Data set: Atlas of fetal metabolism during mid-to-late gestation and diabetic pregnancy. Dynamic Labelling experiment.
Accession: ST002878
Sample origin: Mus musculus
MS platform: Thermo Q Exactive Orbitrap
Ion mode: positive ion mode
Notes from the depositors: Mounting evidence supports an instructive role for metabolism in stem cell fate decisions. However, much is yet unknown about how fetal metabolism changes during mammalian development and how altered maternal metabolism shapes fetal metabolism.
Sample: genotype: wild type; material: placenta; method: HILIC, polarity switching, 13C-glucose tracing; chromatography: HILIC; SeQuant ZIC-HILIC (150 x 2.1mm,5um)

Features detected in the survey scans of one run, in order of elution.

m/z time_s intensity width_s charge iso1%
334.9597 826 2.5e3 28 - -
99.0444 829 3.2e3 101 - -
351.9364 836 1.7e4 126 - -
115.9642 836 7.4e3 132 - -
250.9936 836 4.1e3 104 - -
101.0793 836 2.9e3 31 - -
151.0864 836 2.7e3 28 - -
182.1174 836 2.6e3 31 - -
332.1844 836 2.6e3 24 - -
158.0962 836 2.6e3 73 - -
199.0960 836 2.5e3 24 - -
136.0214 840 4.8e4 69 - -
390.8762 840 7.0e3 120 - -
545.9968 840 4.6e3 104 - -
197.1281 840 3.4e3 49 - -
542.8134 840 3.3e3 38 - -
234.9511 840 3.3e3 45 - -
203.0524 840 3.2e3 80 - -
170.0810 840 2.3e3 38 - -
218.9359 843 8.5e3 133 - -
256.9330 843 5.9e3 147 - -
251.9776 843 4.0e3 90 - -
321.9128 843 3.2e3 31 - -
710.0757 843 2.7e3 24 - -
274.9933 847 8.0e3 153 - -
105.0701 847 4.0e3 167 - -
238.1794 847 3.7e3 161 - -
87.0557 847 2.9e3 21 - -
240.1701 847 2.7e3 38 - -
322.9094 850 8.8e3 146 - -
215.0765 850 6.7e3 143 - -
496.8684 850 3.5e3 84 - -
320.8726 850 3.5e3 77 - -
138.0912 850 2.8e3 52 - -
352.9204 853 2.1e4 133 - -
297.9595 853 1.2e4 130 - -
378.8994 853 1.0e4 133 - -
112.1085 853 9.1e3 104 - -
119.0856 853 7.7e3 125 - -
404.8576 853 6.7e3 130 - -
113.1187 853 2.6e3 59 - -
194.1367 853 2.4e3 34 - -
95.0607 857 7.3e4 17 - -
274.9435 857 2.5e4 130 - -
244.9321 857 1.5e4 150 - -
197.0167 857 1.2e4 157 - -
140.9589 857 8.1e3 104 - -
240.9179 857 5.4e3 134 - -
322.8661 857 3.6e3 38 - -
202.0681 860 1.0e4 161 - -
273.9594 860 8.9e3 127 - -
242.9067 860 8.1e3 160 - -
116.0820 860 7.1e3 27 - -
160.9012 860 5.7e3 140 - -
87.0445 860 3.5e3 72 - -
118.0908 860 3.5e3 24 - -
143.0394 864 4.6e4 206 - -
374.9024 864 4.1e4 107 1 15
360.8633 864 7.4e3 62 - -
300.8842 864 7.2e3 124 - -
460.8218 864 5.5e3 51 - -
124.1121 864 5.1e3 177 - -
243.9360 864 4.6e3 127 - -
175.1478 864 3.0e3 55 - -
165.1272 864 2.5e3 21 - -
146.1650 867 2.4e4 626 - -
110.0967 867 1.3e4 48 - -
438.8403 867 1.3e4 97 - -
422.8644 867 9.1e3 48 - -
209.0596 867 3.8e3 34 - -
180.1468 867 3.6e3 21 - -
196.9668 871 8.6e3 86 - -
344.8912 871 7.7e3 86 - -
164.9203 871 5.1e3 150 - -
426.8395 871 4.4e3 52 - -
202.8855 871 3.7e3 38 - -
312.8991 871 3.1e3 56 - -
89.1077 874 1.1e5 95 1 5
164.9298 874 4.2e4 180 - -
296.9254 874 2.8e4 58 - -
141.1384 874 1.3e4 47 - -
378.8737 874 8.7e3 48 - -
219.9826 874 6.2e3 100 - -
326.8804 874 6.1e3 69 - -
444.8469 874 5.7e3 57 - -
256.0582 874 4.8e3 121 - -
306.9068 874 4.8e3 27 - -
264.8886 874 4.4e3 48 - -
227.1022 874 4.1e3 167 - -
152.1068 874 3.1e3 41 - -
346.8803 874 3.0e3 45 - -
136.0868 874 2.9e3 48 - -
278.9148 874 2.8e3 17 - -
266.9140 877 1.5e4 54 - -
115.1231 877 1.3e4 47 - -
98.0968 877 1.3e4 61 - -
202.9333 877 1.0e4 57 - -
366.8722 877 7.9e3 54 - -
400.8557 877 7.6e3 44 - -
212.0781 877 5.6e3 54 - -
382.8452 877 4.0e3 27 - -
159.1620 877 3.7e3 24 - -
191.1276 877 2.7e3 17 - -
136.0214 881 4.6e4 14 - -
186.9117 881 3.5e4 54 - -
357.9886 881 9.9e3 57 - -
317.9963 881 9.2e3 61 - -
128.9580 881 8.0e3 27 - -
466.8280 881 5.6e3 30 - -
422.8380 881 4.7e3 47 - -
488.8095 881 4.6e3 44 - -
188.1281 881 3.1e3 82 - -
123.9643 881 3.0e3 24 - -
240.1704 881 2.8e3 27 - -
226.9040 884 2.7e4 54 - -
362.0223 884 1.0e4 61 - -
300.8966 884 9.5e3 37 - -
322.8786 884 6.5e3 40 - -
402.0148 884 5.7e3 47 - -
288.8958 884 5.4e3 34 - -
472.8346 884 4.4e3 44 - -
572.7916 884 4.4e3 34 - -
204.9223 884 4.4e3 40 - -
578.8002 884 4.3e3 33 - -
265.9177 884 3.6e3 48 - -
242.8779 884 3.2e3 27 - -
354.2096 884 2.9e3 20 - -
218.9484 888 1.8e4 57 - -
362.8968 888 8.3e3 51 - -
128.9472 888 6.1e3 47 - -
388.8513 888 5.7e3 44 - -
550.8112 888 5.2e3 50 - -
99.0807 888 3.0e3 69 - -
200.1643 888 2.9e3 27 - -
252.8894 888 2.8e3 33 - -
423.9601 891 7.2e3 47 - -
412.8695 891 6.3e3 37 - -
284.9199 891 5.1e3 37 - -
450.8518 891 3.2e3 37 - -
95.0607 894 7.3e4 17 - -
250.8912 894 3.2e4 54 - -
404.4338 894 5.3e3 37 - -
482.8215 894 5.3e3 40 - -
393.4429 894 4.5e3 27 - -
594.7733 894 3.7e3 40 - -
255.0686 894 2.7e3 51 - -
180.9637 898 2.4e4 71 - -
266.8964 898 1.8e4 44 - -
240.9299 898 7.2e3 47 - -
378.9043 898 5.7e3 50 - -
573.9499 898 5.0e3 40 - -
630.7830 898 4.3e3 30 - -
463.9525 898 4.2e3 30 - -
460.8395 898 3.3e3 24 - -
186.1487 898 2.9e3 44 - -
568.7830 901 1.2e4 37 - -
112.1083 901 8.8e3 157 - -
588.7850 901 5.2e3 30 - -
507.9784 901 5.0e3 37 - -
454.8320 901 4.3e3 20 - -
600.7794 901 3.8e3 30 - -
145.0187 901 3.2e3 27 - -
608.7754 904 7.1e3 33 - -
306.9014 904 4.8e3 30 - -
262.9121 904 4.6e3 37 - -
610.7685 904 4.0e3 17 - -
494.8145 904 3.9e3 27 - -
346.8944 904 3.4e3 20 - -
418.8555 904 3.1e3 27 - -
684.7625 904 3.0e3 27 - -
251.2001 904 2.8e3 51 - -
290.8834 908 3.5e4 50 - -
467.9862 908 5.6e3 50 - -
421.1721 908 5.4e3 147 - -
446.4250 908 5.4e3 27 - -
80.0211 908 5.1e3 177 - -
440.8371 908 4.4e3 47 - -
351.4516 908 4.2e3 23 - -
524.8189 908 3.4e3 17 - -
206.0667 908 3.1e3 33 - -
569.9163 908 3.1e3 23 - -
149.0960 908 2.9e3 17 - -
356.8550 911 2.3e4 43 - -
462.8188 911 1.6e4 40 - -
674.7467 911 6.0e3 30 - -
272.9144 911 4.5e3 37 - -
418.8709 911 4.4e3 23 - -
73.0654 911 3.9e3 180 - -
478.8385 911 3.8e3 23 - -
334.8732 911 3.6e3 40 - -
286.9276 914 1.4e4 57 - -
332.8678 914 1.1e4 53 - -
352.8990 914 5.5e3 33 - -
529.9236 914 4.6e3 37 - -
332.1612 914 4.6e3 71 - -
157.0858 914 3.5e3 23 - -
185.1534 914 3.3e3 20 - -
73.0847 917 1.0e4 150 - -
398.8392 917 8.6e3 57 - -
484.8410 917 6.4e3 37 - -
